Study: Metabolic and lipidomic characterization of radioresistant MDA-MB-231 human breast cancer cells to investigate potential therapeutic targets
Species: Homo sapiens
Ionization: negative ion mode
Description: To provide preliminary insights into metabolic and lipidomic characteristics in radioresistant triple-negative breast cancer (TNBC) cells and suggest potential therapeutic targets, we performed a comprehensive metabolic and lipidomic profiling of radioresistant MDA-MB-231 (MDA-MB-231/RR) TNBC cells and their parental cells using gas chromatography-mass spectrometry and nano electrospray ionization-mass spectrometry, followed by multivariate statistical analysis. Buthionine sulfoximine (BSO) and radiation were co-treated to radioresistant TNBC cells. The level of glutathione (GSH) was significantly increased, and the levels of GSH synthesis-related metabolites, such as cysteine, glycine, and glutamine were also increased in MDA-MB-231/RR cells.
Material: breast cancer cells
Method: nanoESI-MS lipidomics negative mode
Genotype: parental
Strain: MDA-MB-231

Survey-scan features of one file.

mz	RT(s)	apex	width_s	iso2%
883.6	52	3.2e3	4	-
749.5	52	2.5e3	6	-
656.1	52	2.4e3	8	-
612.2	52	4.4e3	2	-
607.1	52	4.1e3	6	-
567.6	52	3.1e3	2	-
599.2	52	2.4e3	4	-
642.0	53	2.5e3	11	-
1061.7	53	2.5e3	4	-
1064.2	53	2.3e3	6	-
748.6	53	4.8e3	5	-
861.6	53	4.1e3	4	-
559.4	53	3.5e3	2	-
819.5	53	3.0e3	5	-
622.1	53	2.7e3	14	-
538.1	53	4.7e3	3	-
566.8	53	4.0e3	8	-
551.2	53	3.3e3	10	-
618.0	53	3.1e3	7	-
512.1	53	2.3e3	7	-
746.7	53	2.2e3	1	-
761.1	53	4.2e3	1	-
589.0	53	3.4e3	4	-
632.0	53	2.9e3	4	-
634.6	53	2.6e3	3	-
857.5	53	2.5e3	7	-
777.5	53	2.4e3	5	-
582.9	53	5.2e3	21	-
616.5	53	3.0e3	1	-
883.6	53	2.8e3	2	-
628.2	53	2.3e3	4	-
838.4	53	2.3e3	6	-
593.2	53	3.9e3	6	-
775.6	53	3.5e3	6	-
538.6	53	2.9e3	2	-
722.6	53	2.7e3	6	-
911.6	53	2.6e3	3	-
860.1	53	2.4e3	1	-
533.1	53	2.4e3	20	-
864.6	53	4.0e3	8	-
549.1	53	2.7e3	11	-
1066.5	53	2.7e3	3	-
766.7	53	2.4e3	1	-
1084.4	53	2.3e3	1	-
1038.8	53	2.3e3	4	-
626.5	53	2.3e3	2	-
1085.8	53	2.2e3	3	-
511.1	53	4.6e3	10	-
776.5	53	3.0e3	3	-
598.1	53	2.9e3	6	-
746.6	53	2.7e3	6	-
539.6	53	2.5e3	2	-
764.6	53	2.5e3	3	-
561.9	54	5.5e3	3	-
509.2	54	4.7e3	4	-
550.1	54	3.7e3	3	-
597.2	54	3.2e3	7	-
559.7	54	3.1e3	3	-
596.8	54	2.6e3	2	-
807.5	54	5.6e3	6	-
615.3	54	4.2e3	6	-
835.2	54	3.8e3	1	-
834.6	54	3.5e3	5	-
718.3	54	3.3e3	1	-
626.1	54	3.1e3	10	-
783.5	54	3.0e3	3	-
1065.4	54	2.8e3	15	-
773.6	54	2.7e3	7	-
1012.5	54	2.6e3	9	-
612.0	54	4.7e3	2	-
805.4	54	3.5e3	13	-
1067.5	54	3.0e3	11	-
617.4	54	2.7e3	3	-
804.5	54	2.6e3	5	-
750.7	54	2.4e3	3	-
628.3	54	2.3e3	4	-
568.3	54	5.3e3	3	-
818.4	54	5.1e3	6	-
551.9	54	2.7e3	2	-
1086.7	54	2.4e3	4	-
633.4	54	2.3e3	3	-
609.8	54	5.2e3	11	-
614.2	54	3.5e3	10	-
831.7	54	3.4e3	4	-
640.1	54	3.1e3	6	-
624.3	54	2.5e3	5	-
862.6	54	2.5e3	9	-
1064.7	54	2.2e3	2	-
593.3	54	3.8e3	9	-
844.5	54	3.0e3	11	-
581.2	54	2.7e3	2	-
1067.4	54	2.6e3	2	-
587.9	54	3.8e3	2	-
606.3	54	3.4e3	8	-
836.8	54	3.3e3	3	-
581.9	54	2.8e3	1	-
1062.5	54	2.7e3	6	-
775.6	54	2.6e3	1	-
821.6	54	2.3e3	6	-
580.2	55	3.7e3	10	-
